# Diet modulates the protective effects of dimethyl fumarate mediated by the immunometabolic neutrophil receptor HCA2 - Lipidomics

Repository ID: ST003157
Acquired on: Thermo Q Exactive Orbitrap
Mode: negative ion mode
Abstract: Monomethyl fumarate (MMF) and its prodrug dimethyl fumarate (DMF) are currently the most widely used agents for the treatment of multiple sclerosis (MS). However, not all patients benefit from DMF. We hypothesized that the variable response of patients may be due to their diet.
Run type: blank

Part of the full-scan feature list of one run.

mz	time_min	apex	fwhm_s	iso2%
1095.818	27.18	2.7e4	69	-
1138.785	27.18	2.4e4	18	-
729.512	27.18	1.8e4	13	-
770.093	27.18	1.5e4	17	-
1156.929	27.20	2.6e4	65	-
1418.241	27.20	2.6e4	43	-
567.856	27.20	2.6e4	31	-
746.513	27.20	2.5e4	56	-
1107.804	27.20	2.5e4	29	-
434.894	27.20	1.9e4	13	-
306.919	27.20	1.9e4	35	-
507.876	27.20	1.8e4	9	-
1391.212	27.23	2.4e4	11	-
1030.819	27.23	2.4e4	11	-
855.618	27.23	2.2e4	12	-
1270.055	27.23	2.0e4	16	-
1325.116	27.23	1.9e4	8	-
353.201	27.23	1.8e4	10	-
1050.833	27.23	1.4e4	13	-
634.118	27.23	1.4e4	15	-
1109.028	27.25	2.0e4	19	-
690.414	27.25	1.8e4	15	-
1191.763	27.27	2.5e4	15	-
993.807	27.27	2.3e4	23	-
835.857	27.27	2.0e4	7	-
956.710	27.27	1.9e4	24	-
1260.743	27.27	1.9e4	23	-
1182.724	27.29	2.2e4	7	-
1106.801	27.29	1.9e4	20	-
1476.721	27.31	2.1e4	7	-
1269.771	27.31	1.9e4	27	-
556.817	27.31	1.9e4	11	-
571.870	27.31	1.7e4	19	-
526.895	27.34	2.2e4	37	-
1175.793	27.34	2.0e4	26	-
846.585	27.34	1.9e4	37	-
1353.148	27.34	1.8e4	26	-
265.148	27.34	1.6e4	8	-
991.811	27.36	2.7e4	14	-
1446.272	27.36	1.8e4	15	-
566.130	27.36	1.8e4	22	-
657.867	27.38	2.1e4	27	-
756.505	27.38	2.0e4	31	-
895.037	27.38	2.0e4	7	-
723.435	27.38	1.9e4	22	-
700.913	27.38	1.7e4	38	-
1128.751	27.38	1.6e4	12	-
488.829	27.41	2.3e4	31	-
984.742	27.41	2.2e4	37	-
1379.179	27.41	2.2e4	42	-
838.081	27.41	2.0e4	22	-
1767.959	27.43	2.3e4	31	-
662.418	27.43	2.3e4	23	-
297.153	27.43	2.2e4	19	-
937.838	27.43	2.2e4	15	-
735.461	27.43	2.2e4	27	-
957.818	27.43	2.2e4	15	-
497.169	27.43	2.0e4	92	-
824.824	27.43	2.0e4	12	-
918.893	27.43	1.9e4	11	-
1166.993	27.43	1.8e4	11	-
873.620	27.43	1.8e4	16	-
1364.794	27.43	1.8e4	14	-
492.916	27.45	2.3e4	88	-
915.801	27.45	2.2e4	31	-
672.861	27.45	2.1e4	60	-
925.820	27.45	1.8e4	16	-
380.885	27.45	1.5e4	8	-
1109.899	27.48	2.5e4	27	-
935.799	27.48	1.7e4	23	-
483.798	27.50	2.2e4	20	-
823.736	27.50	2.1e4	90	-
856.801	27.50	1.8e4	30	-
1297.087	27.50	1.8e4	8	-
634.890	27.52	2.3e4	15	-
1052.830	27.52	2.2e4	23	-
867.811	27.52	1.8e4	38	-
1022.799	27.54	2.3e4	32	-
1218.786	27.54	2.2e4	24	-
1070.795	27.56	2.2e4	11	-
963.024	27.56	2.2e4	7	-
740.850	27.56	1.9e4	15	-
733.876	27.56	1.8e4	12	-
729.513	27.56	1.8e4	24	-
672.908	27.56	1.7e4	34	-
702.878	27.59	2.8e4	42	-
560.904	27.59	2.8e4	699	-
1362.179	27.59	2.5e4	24	-
480.955	27.59	2.4e4	45	-
974.819	27.59	2.2e4	29	-
1071.824	27.61	2.4e4	16	-
1351.147	27.61	2.2e4	38	-
1217.778	27.61	2.1e4	23	-
1106.799	27.61	2.0e4	11	-
692.875	27.61	2.0e4	13	-
1353.754	27.61	1.8e4	12	-
786.820	27.61	1.8e4	11	-
1099.869	27.63	2.5e4	13	-
1269.054	27.63	2.4e4	57	-
1391.210	27.63	2.4e4	15	-
